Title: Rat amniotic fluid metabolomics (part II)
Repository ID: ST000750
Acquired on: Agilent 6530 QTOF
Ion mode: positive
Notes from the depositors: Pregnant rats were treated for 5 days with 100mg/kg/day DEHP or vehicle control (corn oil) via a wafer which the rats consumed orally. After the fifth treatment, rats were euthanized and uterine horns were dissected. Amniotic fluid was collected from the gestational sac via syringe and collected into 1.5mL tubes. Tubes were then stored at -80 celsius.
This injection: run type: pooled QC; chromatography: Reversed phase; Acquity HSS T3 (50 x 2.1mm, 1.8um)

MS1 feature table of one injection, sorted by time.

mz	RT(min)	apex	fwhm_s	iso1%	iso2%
188.009	0.96	4.1e3	5	-	-
399.011	0.97	1.1e4	5	15	-
405.027	0.97	1.0e4	6	15	-
191.021	0.97	5.6e3	5	-	-
321.014	0.97	5.4e3	8	-	-
200.010	0.97	4.0e3	6	-	-
282.120	0.98	6.8e3	5	-	-
161.011	0.98	4.4e3	10	17	-
591.037	0.99	3.0e4	4	21	6
221.096	0.99	2.1e4	6	14	7
282.122	0.99	8.3e3	4	-	-
361.063	0.99	3.0e4	4	13	5
280.139	0.99	1.4e4	6	14	-
193.034	0.99	9.5e3	5	-	-
407.043	1.00	3.0e4	4	17	-
175.023	1.00	2.9e4	4	-	-
423.008	1.00	2.7e4	5	15	6
147.031	1.00	2.2e4	5	-	-
210.061	1.00	1.5e4	4	-	-
168.102	1.00	1.1e4	4	-	-
148.045	1.00	1.1e4	7	-	-
111.008	1.00	8.6e3	6	11	-
262.128	1.00	5.6e3	7	22	-
139.003	1.01	2.5e4	5	9	-
157.014	1.01	1.7e4	5	-	-
409.022	1.01	1.3e4	5	15	-
122.028	1.01	9.1e3	35	-	-
437.974	1.01	7.2e3	5	-	-
429.025	1.02	8.0e3	4	22	-
438.983	1.02	7.4e3	5	20	23
637.018	1.02	7.0e3	5	-	-
116.105	1.02	4.6e3	7	-	-
136.508	1.03	1.6e4	7	4	5
236.998	1.03	1.2e4	9	9	-
113.505	1.03	8.3e3	7	-	-
175.108	1.04	7.2e3	5	-	-
127.502	1.04	4.6e3	7	-	-
114.063	1.04	4.4e3	21	-	-
137.046	1.06	2.5e4	7	10	-
349.010	1.06	4.0e3	4	-	-
123.053	1.07	9.0e3	5	-	-
318.120	1.07	7.8e3	5	22	-
159.026	1.08	6.0e3	5	-	-
166.066	1.14	1.1e4	3	13	-
152.032	1.17	1.9e4	5	-	-
84.045	1.17	9.0e3	6	-	-
91.019	1.17	8.2e3	6	-	-
191.023	1.19	6.5e3	8	-	-
269.161	1.21	2.2e4	9	16	-
90.054	1.22	4.1e3	5	-	-
154.047	1.23	1.7e4	5	10	-
148.096	1.23	1.6e4	16	9	-
132.068	1.23	6.6e3	6	-	-
153.040	1.24	6.3e3	9	-	-
294.176	1.25	6.8e3	8	-	-
147.594	1.25	5.1e3	5	-	-
160.104	1.26	4.2e3	3	-	-
219.138	1.28	5.9e3	8	-	-
140.067	1.28	4.7e3	8	-	-
179.049	1.28	4.3e3	89	-	-
156.982	1.29	4.5e3	5	-	-
229.155	1.29	2.9e4	31	16	-
204.063	1.29	2.7e4	5	12	-
123.044	1.29	8.6e3	6	-	-
220.037	1.29	6.8e3	6	-	-
119.049	1.29	4.1e3	6	-	-
235.116	1.31	7.0e3	4	-	-
243.079	1.31	3.9e3	6	-	-
221.095	1.32	2.6e4	5	-	-
113.034	1.33	6.4e3	5	-	-
267.058	1.33	3.9e3	6	-	-
69.070	1.38	6.7e3	10	-	-
426.246	1.41	8.7e3	6	49	-
241.154	1.43	5.0e3	24	19	-
233.149	1.47	1.3e4	9	15	-
154.084	1.48	2.5e4	11	-	-
432.238	1.48	7.3e3	9	-	-
176.066	1.48	6.8e3	10	-	-
405.192	1.48	4.7e3	5	-	-
274.097	1.48	4.4e3	6	20	-
247.053	1.49	7.8e3	12	-	-
203.053	1.49	7.6e3	43	-	-
269.114	1.49	4.2e3	5	-	-
145.034	1.52	5.8e3	8	-	-
322.188	1.54	1.4e4	7	19	-
216.055	1.54	5.8e3	11	-	-
276.144	1.60	4.0e3	5	-	-
199.084	1.62	2.4e4	4	14	9
129.065	1.64	4.5e3	7	-	-
174.127	1.64	5.2e3	4	-	-
105.529	1.65	1.3e4	5	-	-
126.038	1.65	8.6e3	5	-	-
150.050	1.65	7.8e3	5	16	-
215.024	1.66	1.3e4	7	-	-
130.068	1.66	6.1e3	6	-	-
342.841	1.66	4.9e3	4	52	-
137.041	1.66	4.5e3	8	-	-
85.015	1.67	6.3e3	6	-	-
175.047	1.68	1.8e4	12	-	-
168.063	1.68	7.5e3	8	-	-
194.118	1.68	5.6e3	47	-	-
154.051	1.71	1.4e4	6	10	-
255.818	1.71	3.9e3	6	-	-
153.065	1.72	2.3e4	14	-	-
173.078	1.72	5.0e3	10	-	-
189.008	1.74	1.1e4	12	-	-
124.029	1.74	3.9e3	5	-	-
149.019	1.74	4.0e3	12	-	-
152.071	1.75	9.1e3	10	-	-
350.085	1.79	5.9e3	10	-	-
274.826	1.80	4.2e3	6	48	-
274.824	1.81	3.9e3	6	-	-
294.154	1.82	8.0e3	17	-	-
303.149	1.82	4.6e3	7	-	-
302.178	1.83	8.4e3	5	36	-
116.056	1.83	6.6e3	8	-	-
269.114	1.83	5.9e3	5	19	-
298.897	1.83	4.2e3	5	-	-
58.066	1.84	2.3e4	8	-	-
184.041	1.84	1.1e4	9	13	-
246.012	1.84	6.6e3	7	13	10
522.108	1.84	5.4e3	6	24	20
73.012	1.84	4.7e3	8	-	-
145.033	1.84	2.0e4	9	9	7
203.053	1.88	5.5e3	35	-	-
182.079	1.90	4.3e3	5	-	-
262.165	1.95	6.6e3	6	18	-
465.247	2.01	5.7e3	5	28	6
233.127	2.02	2.5e4	8	29	-
224.614	2.02	4.1e3	8	-	-
203.139	2.03	2.4e4	7	13	3
189.123	2.05	1.4e4	11	12	-
206.638	2.08	1.1e4	5	26	-
215.139	2.09	1.0e4	6	-	-
244.141	2.09	7.3e3	6	-	-
176.074	2.12	2.5e4	7	-	-
167.054	2.15	6.1e3	11	-	-
192.066	2.16	1.8e4	8	18	-
188.066	2.17	5.0e3	7	-	-
343.170	2.20	8.8e3	4	53	-
152.071	2.21	1.9e4	4	-	-
183.529	2.21	4.4e3	5	-	-
350.086	2.22	1.2e4	4	16	5
328.103	2.22	4.2e3	4	14	-
173.078	2.24	2.5e4	10	8	-
182.985	2.24	5.0e3	46	-	-
247.129	2.25	1.7e4	13	13	-
367.151	2.25	5.3e3	9	-	-
126.983	2.27	4.3e3	16	-	-
167.014	2.29	5.6e3	11	-	-
110.010	2.30	4.2e3	47	-	-
172.977	2.34	9.6e3	42	-	-
346.159	2.34	6.4e3	5	63	-
279.101	2.34	6.2e3	5	16	12
84.960	2.35	2.4e4	45	2	1
141.959	2.36	1.7e4	47	-	-
166.978	2.42	4.5e3	7	-	-
247.093	2.45	2.3e4	4	13	3
132.068	2.45	4.8e3	8	-	-
214.084	2.45	7.8e3	6	31	-
449.183	2.45	4.0e3	7	28	-
103.023	2.46	7.6e3	8	-	-
427.200	2.46	4.8e3	7	24	-
250.004	2.47	7.0e3	8	-	-
534.167	2.47	5.9e3	6	32	-
149.025	2.48	3.0e4	8	11	-
131.016	2.48	2.1e4	8	12	-
342.123	2.50	1.2e4	6	-	-
233.584	2.50	3.9e3	4	29	-
132.101	2.60	5.1e3	44	-	-
293.098	2.61	1.3e4	46	-	-
100.074	2.62	2.3e4	5	7	-
199.143	2.62	1.0e4	4	14	-
143.065	2.62	4.2e3	4	-	-
184.027	2.63	6.9e3	5	20	-
305.086	2.63	5.3e3	4	16	-
168.063	2.75	1.2e4	7	-	-
232.155	2.77	3.1e4	15	13	-
157.083	2.77	8.4e3	7	-	-
290.171	2.78	6.7e3	8	51	-
311.123	2.79	4.8e3	5	-	-
311.126	2.80	4.1e3	5	-	-
169.096	2.80	6.6e3	8	-	-
194.118	2.80	4.7e3	156	-	-
158.003	2.86	5.7e3	158	-	-
141.959	2.87	1.8e4	158	-	-
300.672	2.87	9.7e3	4	31	-
203.139	2.89	5.5e3	9	-	-
182.985	2.92	5.0e3	125	-	-
253.980	2.99	5.0e3	6	14	-
172.071	3.00	1.3e4	5	17	-
423.719	3.01	9.3e3	4	40	-
325.116	3.05	5.9e3	6	-	-
116.026	3.05	6.3e3	8	-	-
171.063	3.08	4.9e3	6	-	-
146.117	3.14	5.5e3	6	-	-
284.821	3.17	7.0e3	4	59	-
220.118	3.26	4.2e3	10	-	-
292.991	3.29	5.4e3	6	16	10
59.050	3.40	4.4e3	5	10	-
